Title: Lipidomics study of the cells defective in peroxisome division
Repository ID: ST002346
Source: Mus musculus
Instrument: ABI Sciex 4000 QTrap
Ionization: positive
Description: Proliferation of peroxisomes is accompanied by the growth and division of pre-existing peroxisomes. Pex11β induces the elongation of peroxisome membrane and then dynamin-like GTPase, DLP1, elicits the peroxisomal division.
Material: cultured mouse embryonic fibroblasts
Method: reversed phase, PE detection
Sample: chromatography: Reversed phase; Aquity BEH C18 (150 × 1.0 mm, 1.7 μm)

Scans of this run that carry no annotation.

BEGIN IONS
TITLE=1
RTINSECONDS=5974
447.90 100
622.90 100
874.20 100
END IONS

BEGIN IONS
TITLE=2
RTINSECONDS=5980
432.50 100
776.90 100
976.60 100
END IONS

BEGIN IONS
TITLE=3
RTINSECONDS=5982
497.40 100
438.20 50
454.60 50
457.00 50
666.40 50
858.00 50
1000.80 50
END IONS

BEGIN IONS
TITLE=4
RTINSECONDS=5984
523.40 100
599.90 100
760.10 100
936.60 100
1016.30 100
END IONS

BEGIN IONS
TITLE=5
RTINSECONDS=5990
1131.50 100
424.40 50
465.00 50
503.90 50
612.40 50
678.90 50
910.00 50
950.90 50
END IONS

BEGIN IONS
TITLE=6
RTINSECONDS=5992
801.40 100
END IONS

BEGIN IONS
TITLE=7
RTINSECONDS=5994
537.70 100
810.50 100
833.00 100
856.90 100
861.60 100
929.00 100
1071.90 100
1199.10 100
END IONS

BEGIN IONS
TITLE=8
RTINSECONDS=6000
863.90 100
571.40 50
END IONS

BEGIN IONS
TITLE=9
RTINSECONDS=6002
409.20 100
437.70 100
548.70 100
624.80 100
690.60 100
833.70 100
1194.70 100
END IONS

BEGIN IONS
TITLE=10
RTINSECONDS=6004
561.10 100
586.10 100
931.70 100
987.10 100
END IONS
